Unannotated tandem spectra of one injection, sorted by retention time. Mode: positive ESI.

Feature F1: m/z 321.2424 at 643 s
95.046	4;
95.087	4;
97.062	4;
107.085	4;
119.084	4;
137.111	4;
138.102	4;
143.016	4;
145.096	6;
147.118	4;
155.054	4;
165.018	4;
173.141	5;
185.128	4;
199.108	4;
201.127	4;
203.201	3;
213.166	8;
233.100	4;
235.114	4;
269.219	5;
270.126	4;
273.213	4;
275.112	4;
287.234	7;
305.251	7;
306.256	4;
321.238	100

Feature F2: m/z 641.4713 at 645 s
155.071	4;
299.255	11;
321.241	12;
341.209	6;
343.221	100;
344.224	26;
345.206	11

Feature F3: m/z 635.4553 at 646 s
111.960	5;
245.231	6;
281.249	6;
299.261	6;
321.183	6;
321.239	84;
322.244	20;
323.246	6;
327.230	20;
328.229	13;
329.243	8;
333.236	16;
334.244	12;
335.121	8;
335.248	7;
337.205	65;
338.117	6;
338.210	15;
339.199	14;
355.214	100;
356.219	23;
357.215	7;
373.226	46;
373.273	7;
373.317	7;
374.227	17;
633.413	7;
635.453	32

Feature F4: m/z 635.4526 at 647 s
95.073	6;
147.118	6;
151.112	7;
299.253	9;
321.240	78;
322.242	35;
323.235	12;
327.229	19;
328.230	12;
333.239	20;
334.242	20;
335.162	7;
336.176	6;
336.257	6;
337.204	69;
337.266	23;
338.207	18;
339.212	6;
341.190	8;
346.163	6;
355.214	100;
356.220	24;
357.221	6;
373.225	58;
374.225	12;
375.225	7;
633.422	10;
635.453	31

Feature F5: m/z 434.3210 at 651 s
107.084	12;
123.084	12;
138.982	11;
151.078	29;
157.103	12;
165.092	36;
197.101	12;
207.036	12;
215.059	37;
229.066	13;
241.159	13;
248.057	13;
265.207	12;
268.046	13;
284.089	13;
299.083	12;
299.200	12;
302.230	16;
311.099	16;
321.236	34;
322.241	13;
345.830	14;
354.162	12;
355.212	20;
373.209	15;
419.247	13;
419.430	12;
434.322	100

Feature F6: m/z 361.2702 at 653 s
98.976	14;
105.072	10;
107.090	10;
123.135	8;
133.105	10;
141.130	16;
145.060	10;
145.134	9;
156.117	9;
159.113	10;
161.059	17;
163.068	15;
175.145	10;
177.121	10;
189.018	10;
189.121	17;
189.154	10;
192.025	9;
197.085	9;
198.125	21;
200.125	14;
211.105	9;
242.114	10;
273.042	9;
277.083	9;
295.207	11;
355.213	9;
361.266	100

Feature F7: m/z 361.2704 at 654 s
98.977	20;
109.097	7;
119.085	6;
123.113	7;
133.061	6;
139.011	6;
159.109	6;
161.057	6;
161.114	7;
168.118	8;
177.125	7;
185.087	6;
199.120	6;
200.114	7;
204.091	7;
207.117	7;
213.108	6;
218.134	7;
220.126	6;
227.108	7;
263.228	7;
283.024	6;
295.196	6;
297.147	7;
314.214	7;
321.171	8;
337.203	8;
361.269	100

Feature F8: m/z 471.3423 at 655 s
109.101	4;
111.120	4;
129.108	3;
148.056	3;
157.105	3;
171.979	3;
173.056	5;
177.108	3;
189.064	4;
207.144	3;
215.098	3;
217.149	3;
220.159	3;
262.990	3;
274.149	3;
285.004	3;
321.277	11;
322.286	3;
326.997	3;
327.188	3;
367.808	3;
368.307	3;
442.340	3;
445.079	3;
468.303	8;
469.295	3;
469.325	3;
471.343	100

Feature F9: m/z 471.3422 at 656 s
118.960	5;
119.003	5;
131.092	5;
137.129	5;
151.101	5;
153.045	5;
157.105	5;
157.135	5;
158.113	5;
159.119	6;
173.057	15;
173.159	5;
181.955	5;
213.091	8;
223.174	6;
255.110	4;
266.028	5;
276.147	4;
317.206	5;
321.274	19;
323.730	4;
345.201	5;
410.175	5;
429.265	5;
440.160	6;
447.245	5;
469.303	9;
471.341	100

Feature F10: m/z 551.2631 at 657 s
377.246	2;
393.208	2;
408.236	3;
421.209	3;
422.233	2;
423.250	6;
424.255	2;
436.221	2;
444.175	2;
449.235	3;
451.243	8;
452.252	4;
463.209	5;
464.216	2;
477.222	3;
494.223	2;
495.275	13;
496.276	6;
507.223	8;
508.243	4;
522.254	6;
523.268	46;
524.270	21;
525.272	5;
535.235	3;
536.235	9;
549.385	2;
551.262	100

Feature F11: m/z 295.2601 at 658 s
95.048	17;
95.083	34;
109.100	39;
110.102	13;
113.059	100;
114.061	18;
115.065	11;
117.959	13;
119.082	12;
121.097	12;
121.958	12;
132.093	13;
135.111	20;
137.097	13;
143.075	15;
159.123	13;
163.024	11;
172.083	12;
186.865	11;
189.160	13;
198.132	13;
219.212	11;
221.224	12;
257.241	18;
258.068	11;
277.259	17;
293.291	11;
295.264	41

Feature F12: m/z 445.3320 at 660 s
107.085	17;
121.097	16;
133.100	23;
135.113	43;
137.099	18;
147.117	46;
149.128	37;
159.113	18;
161.127	15;
163.151	28;
165.092	73;
166.093	40;
175.147	14;
177.124	14;
189.160	19;
191.104	27;
199.138	16;
203.171	21;
216.175	20;
217.190	14;
229.200	22;
247.164	15;
261.183	14;
301.216	22;
357.278	100;
358.275	17;
359.295	17;
443.327	31

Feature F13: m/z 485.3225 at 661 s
121.066	11;
123.078	17;
139.112	17;
149.132	11;
150.096	10;
157.015	11;
175.111	14;
177.130	11;
187.142	10;
201.129	10;
210.032	10;
248.161	10;
257.191	10;
262.149	11;
295.013	10;
307.213	11;
319.258	16;
321.273	14;
360.151	18;
369.319	10;
370.236	10;
397.269	100;
397.343	16;
398.277	25;
399.265	14;
427.316	11;
483.344	37;
485.318	76

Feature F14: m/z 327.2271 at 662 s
97.105	13;
107.089	13;
109.105	15;
119.082	12;
121.064	14;
121.099	12;
123.038	17;
125.130	12;
131.083	14;
137.090	12;
151.106	23;
153.006	14;
160.965	14;
163.147	17;
165.089	13;
165.174	16;
171.094	14;
177.100	12;
185.051	13;
187.104	13;
189.158	28;
202.182	12;
209.140	12;
261.078	18;
300.125	15;
300.697	16;
325.211	25;
327.231	100

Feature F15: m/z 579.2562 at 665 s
535.268	100;
536.270	40;
537.276	11

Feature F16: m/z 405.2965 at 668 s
123.081	5;
151.074	100;
152.078	12;
177.090	4;
191.105	12;
205.121	6

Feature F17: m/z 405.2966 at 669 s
151.074	100;
152.078	13;
191.104	16

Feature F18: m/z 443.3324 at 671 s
105.069	10;
107.088	9;
119.089	9;
121.098	13;
130.882	9;
137.134	10;
147.118	8;
149.124	11;
165.090	24;
188.146	10;
199.146	8;
243.178	8;
247.084	8;
251.203	8;
253.085	9;
272.975	8;
275.137	9;
288.008	8;
298.203	13;
317.172	8;
324.141	8;
331.233	13;
341.171	12;
349.022	8;
370.763	10;
390.210	10;
395.339	9;
443.328	100

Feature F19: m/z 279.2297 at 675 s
93.070	37;
95.085	100;
105.070	20;
107.085	25;
109.100	71;
110.105	18;
119.084	14;
121.100	13;
123.114	47;
124.121	11;
131.084	16;
133.100	19;
135.116	34;
137.095	13;
137.129	16;
145.100	23;
147.117	15;
149.023	55;
149.130	18;
155.011	13;
159.116	21;
161.134	23;
163.146	17;
173.131	30;
195.135	18;
209.151	12;
261.210	10;
279.226	13

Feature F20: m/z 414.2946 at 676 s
99.081	15;
130.063	17;
131.087	16;
132.958	16;
133.059	15;
135.112	16;
147.118	18;
151.077	14;
154.083	22;
163.146	16;
171.015	14;
182.107	14;
229.044	19;
229.125	15;
234.083	18;
265.130	18;
279.138	15;
279.221	19;
282.980	14;
303.189	16;
317.180	20;
328.810	15;
335.179	24;
343.242	14;
371.092	15;
375.245	14;
375.301	16;
414.296	100

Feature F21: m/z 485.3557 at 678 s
120.075	5;
134.030	4;
137.132	5;
139.070	5;
140.071	5;
166.092	5;
187.112	5;
191.210	4;
205.166	5;
208.089	4;
211.119	5;
221.059	4;
229.123	5;
229.153	5;
229.192	4;
252.895	4;
281.231	4;
283.110	5;
291.208	4;
292.131	5;
317.181	5;
321.269	7;
323.226	5;
327.230	5;
430.695	6;
483.317	7;
483.346	8;
485.356	100

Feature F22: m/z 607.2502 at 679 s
151.990	8;
210.034	9;
282.077	8;
283.158	10;
307.222	8;
327.222	12;
330.132	8;
331.222	36;
332.143	15;
335.190	10;
335.248	13;
446.218	8;
447.197	9;
474.205	11;
475.216	10;
519.237	25;
520.229	12;
521.232	10;
529.267	8;
547.229	31;
548.233	16;
551.245	11;
579.260	51;
580.265	9;
581.282	8;
590.255	8;
605.437	7;
607.248	100

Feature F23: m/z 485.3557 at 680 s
110.854	9;
123.086	11;
145.102	10;
168.001	8;
168.042	8;
168.078	9;
173.127	8;
175.037	8;
181.084	8;
189.163	11;
205.043	9;
225.127	8;
233.221	9;
241.890	8;
251.199	9;
275.094	10;
291.269	9;
299.151	10;
300.208	9;
347.165	10;
350.156	10;
356.823	10;
357.279	8;
385.185	8;
398.777	10;
425.234	9;
483.307	8;
485.357	100

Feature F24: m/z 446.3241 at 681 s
105.069	7;
119.046	8;
120.076	9;
121.100	8;
123.043	13;
131.085	7;
136.075	44;
137.079	11;
137.094	9;
141.101	6;
145.107	9;
147.042	7;
151.072	8;
165.053	29;
165.090	100;
166.053	10;
166.095	19;
166.120	6;
173.095	6;
177.089	8;
182.079	37;
189.091	7;
190.156	6;
191.106	10;
203.106	11;
204.105	17;
275.196	7;
335.260	8

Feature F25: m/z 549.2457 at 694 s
140.012	3;
293.176	3;
311.189	5;
420.240	5;
421.240	12;
424.936	3;
433.196	4;
447.214	3;
448.225	5;
449.237	5;
461.195	5;
475.217	5;
476.227	3;
478.283	4;
492.206	4;
493.250	8;
494.256	3;
501.315	4;
504.222	3;
506.228	4;
521.249	42;
521.347	3;
522.255	17;
523.258	7;
531.210	4;
531.241	4;
547.404	3;
549.245	100

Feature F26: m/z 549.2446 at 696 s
132.987	3;
243.150	3;
275.113	3;
325.176	3;
419.215	3;
420.225	4;
421.240	6;
431.117	3;
433.202	5;
434.203	4;
447.218	4;
448.221	3;
449.229	3;
461.200	5;
462.251	3;
463.206	3;
476.222	3;
492.208	3;
493.257	12;
494.263	6;
505.264	5;
521.250	37;
522.251	16;
523.262	7;
524.278	3;
531.227	3;
532.231	3;
549.244	100

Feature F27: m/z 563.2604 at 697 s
92.062	3;
111.115	3;
136.065	3;
140.115	4;
165.094	4;
172.094	3;
184.883	3;
191.212	3;
193.119	4;
207.132	3;
209.130	3;
215.135	3;
251.203	3;
261.132	3;
275.067	3;
310.695	3;
311.196	3;
327.231	3;
370.028	3;
424.516	3;
489.208	3;
490.243	4;
504.250	12;
505.239	4;
528.315	3;
545.258	3;
561.414	10;
563.259	100

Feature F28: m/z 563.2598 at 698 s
120.079	4;
144.158	4;
161.134	5;
174.990	4;
183.079	5;
201.167	4;
202.024	4;
202.059	5;
210.123	6;
237.952	4;
305.242	5;
311.187	6;
313.194	4;
315.181	5;
337.780	4;
339.283	4;
342.947	4;
351.052	5;
460.054	4;
503.255	5;
504.248	12;
505.263	5;
506.249	6;
534.266	4;
543.391	6;
561.407	4;
561.506	6;
563.259	100

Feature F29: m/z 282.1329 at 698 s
108.081	16;
115.077	11;
121.105	17;
155.088	11;
156.078	15;
159.070	13;
159.085	13;
189.099	11;
192.073	10;
194.087	16;
199.072	13;
201.087	27;
207.090	48;
208.097	48;
209.105	18;
214.099	28;
215.102	15;
216.106	14;
217.129	13;
221.102	16;
222.113	63;
223.115	30;
228.092	18;
229.122	37;
241.121	17;
243.119	13;
252.070	14;
252.122	100

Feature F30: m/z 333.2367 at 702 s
98.973	11;
119.082	10;
126.092	10;
130.062	9;
140.973	10;
145.100	11;
147.070	9;
151.005	12;
159.003	9;
163.005	11;
167.004	16;
170.989	10;
177.107	10;
188.993	9;
193.011	10;
194.821	9;
194.992	9;
199.008	9;
199.064	11;
207.037	9;
210.106	10;
212.038	9;
215.019	13;
243.199	9;
259.102	11;
317.176	9;
330.195	9;
333.235	100

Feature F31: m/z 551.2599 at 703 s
179.147	3;
198.030	3;
204.101	3;
213.159	4;
254.068	4;
342.134	3;
349.675	4;
422.249	4;
424.248	3;
435.204	3;
447.247	3;
449.211	5;
463.210	4;
464.215	3;
476.215	3;
477.224	5;
478.234	6;
494.252	4;
495.273	11;
505.261	4;
523.264	41;
523.351	3;
524.268	13;
525.261	4;
525.286	3;
533.248	4;
549.236	12;
551.259	100

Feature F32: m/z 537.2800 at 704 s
273.151	3;
408.230	3;
421.232	5;
422.246	3;
435.227	2;
435.252	6;
436.247	3;
437.264	10;
438.265	6;
449.229	5;
450.283	3;
463.241	3;
464.246	4;
466.312	3;
494.268	4;
495.242	3;
507.238	3;
508.245	7;
509.283	42;
510.282	11;
511.295	3;
521.238	3;
522.254	6;
523.256	3;
524.259	3;
535.317	2;
535.390	3;
537.279	100

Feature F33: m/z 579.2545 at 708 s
301.135	5;
447.214	5;
448.216	4;
491.269	4;
501.355	5;
506.233	12;
507.229	4;
517.254	5;
535.267	100;
536.269	41;
537.278	10

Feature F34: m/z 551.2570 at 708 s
333.241	7;
462.185	5;
478.219	4;
490.222	5;
491.240	5;
506.216	4;
520.206	4;
520.250	4;
521.252	6;
549.243	100;
549.314	13;
549.358	5;
549.401	6;
551.255	13

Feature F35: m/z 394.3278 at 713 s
93.069	9;
95.086	16;
107.084	13;
109.099	14;
119.088	10;
123.115	12;
130.995	8;
132.100	100;
133.024	8;
156.975	8;
161.125	20;
168.062	9;
178.124	8;
181.105	8;
190.997	8;
227.023	8;
227.059	8;
245.223	8;
247.027	8;
263.238	11;
271.967	10;
291.027	10;
309.242	8;
311.146	8;
335.171	8;
337.196	15;
349.333	11;
381.145	8

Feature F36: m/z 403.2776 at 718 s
117.959	19;
124.967	11;
142.986	11;
149.024	10;
153.101	11;
156.992	11;
166.089	10;
167.007	10;
176.948	10;
187.002	11;
197.016	10;
205.068	12;
207.045	12;
230.994	12;
252.130	10;
252.183	12;
283.098	12;
311.062	17;
317.826	12;
319.187	13;
323.883	11;
337.199	10;
343.223	14;
343.252	10;
367.992	14;
386.257	10;
401.157	11;
403.277	100

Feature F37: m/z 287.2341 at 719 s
95.087	11;
105.066	12;
111.103	11;
111.121	11;
119.084	17;
121.104	16;
123.077	11;
123.141	13;
131.081	19;
133.103	17;
135.007	12;
135.079	24;
135.110	12;
137.133	12;
143.083	20;
147.116	23;
149.091	19;
149.133	12;
151.143	11;
159.114	17;
175.147	12;
213.160	13;
230.909	11;
241.179	14;
269.226	12;
279.250	11;
285.220	17;
287.232	100

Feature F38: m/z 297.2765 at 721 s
91.054	18;
93.068	34;
95.085	40;
97.064	27;
97.100	15;
105.066	9;
107.085	69;
109.100	35;
111.080	25;
111.115	23;
121.100	71;
122.102	10;
123.116	13;
125.094	16;
135.115	100;
136.118	12;
139.109	19;
149.130	76;
153.124	17;
163.145	34;
167.140	13;
177.162	31;
191.176	17;
195.170	11;
205.193	11;
209.186	10;
247.240	33;
265.248	14

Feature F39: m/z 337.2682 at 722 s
107.106	11;
119.083	9;
128.982	11;
133.993	9;
142.084	11;
142.998	14;
149.043	9;
159.018	9;
164.994	17;
169.003	9;
170.994	16;
171.993	9;
176.980	11;
183.008	9;
188.998	14;
190.992	10;
193.019	9;
197.002	10;
198.013	12;
199.002	11;
209.052	9;
211.124	9;
218.027	10;
219.014	10;
279.087	9;
335.143	10;
335.273	10;
337.266	100

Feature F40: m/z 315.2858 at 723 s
91.051	12;
93.069	21;
95.085	15;
97.065	14;
105.067	10;
107.084	39;
109.101	14;
111.079	15;
111.115	9;
121.100	41;
123.113	11;
125.095	15;
135.115	100;
137.128	11;
139.110	14;
149.131	40;
151.144	11;
153.127	8;
163.146	17;
177.159	17;
181.157	8;
191.175	21;
195.170	10;
247.238	32;
248.236	9;
265.250	20;
265.293	8;
266.255	9

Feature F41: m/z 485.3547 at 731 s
107.079	4;
109.038	4;
111.084	3;
141.973	3;
161.153	3;
162.023	4;
167.104	3;
181.121	3;
185.046	4;
188.145	3;
189.008	3;
201.156	3;
201.991	3;
237.106	3;
247.161	4;
252.846	3;
257.017	4;
258.923	3;
258.961	4;
291.790	3;
310.046	4;
311.237	3;
317.100	3;
333.032	3;
362.128	3;
397.268	3;
483.353	6;
485.356	100

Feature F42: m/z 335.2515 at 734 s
105.077	12;
115.025	12;
125.105	14;
143.002	11;
149.027	15;
153.022	13;
156.977	12;
157.094	12;
163.110	12;
171.121	11;
179.120	15;
189.123	12;
192.012	12;
206.000	11;
207.054	13;
210.114	13;
215.140	15;
219.912	15;
228.153	13;
238.086	13;
269.086	12;
279.060	15;
291.104	15;
293.225	14;
295.175	15;
333.232	22;
333.267	11;
335.249	100

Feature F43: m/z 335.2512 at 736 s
115.963	9;
121.061	10;
131.002	11;
139.004	10;
147.072	9;
148.985	9;
149.019	9;
154.946	9;
154.991	9;
161.125	9;
180.861	11;
187.032	9;
190.981	11;
196.886	11;
203.023	9;
210.916	13;
212.072	9;
213.110	14;
213.862	10;
221.211	11;
243.223	13;
278.091	9;
306.824	9;
307.283	13;
311.991	10;
333.208	11;
333.254	9;
335.248	100

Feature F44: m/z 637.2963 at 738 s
147.115	9;
148.120	4;
227.041	4;
239.043	6;
325.202	11;
327.225	18;
335.249	17;
336.252	6;
337.019	40;
338.018	5;
393.082	36;
394.083	9;
469.110	6;
525.171	35;
526.175	6;
581.234	100;
582.239	29;
583.237	8;
637.298	34

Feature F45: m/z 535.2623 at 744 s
123.083	3;
131.082	3;
147.112	4;
159.113	4;
161.054	3;
163.153	4;
177.167	3;
216.831	3;
219.171	3;
241.152	4;
260.167	3;
268.805	4;
270.960	4;
305.946	4;
306.169	3;
317.272	3;
335.877	4;
341.092	4;
394.325	3;
463.281	5;
476.244	5;
492.235	3;
493.294	4;
507.260	12;
508.261	4;
509.285	4;
520.237	4;
535.261	100

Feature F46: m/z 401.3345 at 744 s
103.954	5;
109.062	12;
113.055	4;
137.058	100;
138.063	9;
151.074	8;
162.064	5;
163.070	13;
177.087	22;
178.090	10;
191.105	18;
192.104	5;
327.228	5;
399.201	4

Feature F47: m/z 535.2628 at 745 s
125.100	2;
254.947	2;
270.932	3;
272.953	2;
278.910	2;
278.956	2;
282.950	4;
283.187	2;
311.215	7;
312.153	2;
312.969	3;
313.000	2;
318.979	3;
339.322	2;
340.021	2;
395.063	2;
415.088	3;
447.204	4;
456.334	2;
461.216	2;
462.223	2;
463.285	4;
464.289	2;
476.248	9;
477.254	2;
507.271	5;
533.367	2;
535.262	100

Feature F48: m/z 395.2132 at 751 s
128.980	25;
132.099	52;
132.994	20;
145.017	35;
154.018	23;
155.016	27;
157.014	38;
158.993	38;
169.035	20;
170.993	56;
173.008	59;
174.987	100;
175.985	22;
176.982	54;
177.000	53;
184.984	36;
185.005	39;
187.021	26;
189.004	51;
190.995	30;
198.997	44;
199.020	25;
209.079	31;
213.041	24;
243.085	20;
313.165	29;
331.166	25;
349.185	28

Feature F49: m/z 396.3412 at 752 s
116.978	28;
121.096	27;
126.975	33;
130.997	27;
132.100	100;
139.008	21;
149.125	25;
157.015	27;
158.993	52;
160.989	35;
164.992	24;
167.142	30;
170.991	60;
173.006	49;
174.988	83;
176.985	30;
177.003	42;
184.984	27;
185.006	37;
187.001	69;
189.002	80;
192.999	21;
195.063	26;
198.995	22;
199.027	26;
213.041	34;
313.168	27;
314.155	26

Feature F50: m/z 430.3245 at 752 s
53.962	9;
69.097	7;
79.089	7;
107.048	8;
120.078	100;
121.079	11;
121.095	7;
125.091	8;
131.049	10;
133.923	12;
141.126	7;
143.085	7;
149.056	8;
160.971	7;
166.083	35;
168.108	7;
172.108	7;
174.959	9;
192.994	7;
197.049	10;
242.158	7;
257.182	7;
309.311	9;
323.130	8;
331.213	7;
334.964	8;
351.243	7;
387.209	7

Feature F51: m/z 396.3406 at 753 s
116.974	50;
121.100	26;
131.000	43;
132.100	85;
135.115	22;
140.985	24;
142.996	28;
145.015	28;
155.034	21;
157.008	21;
158.990	25;
160.989	24;
167.032	30;
170.992	52;
173.006	54;
174.992	100;
175.992	21;
176.997	33;
181.051	23;
184.982	55;
185.005	43;
186.979	21;
189.004	41;
191.001	27;
203.025	27;
228.034	30;
313.162	25;
331.163	21

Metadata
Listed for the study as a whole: Homo sapiens, Rattus norvegicus
Instrument: maXis
Preparation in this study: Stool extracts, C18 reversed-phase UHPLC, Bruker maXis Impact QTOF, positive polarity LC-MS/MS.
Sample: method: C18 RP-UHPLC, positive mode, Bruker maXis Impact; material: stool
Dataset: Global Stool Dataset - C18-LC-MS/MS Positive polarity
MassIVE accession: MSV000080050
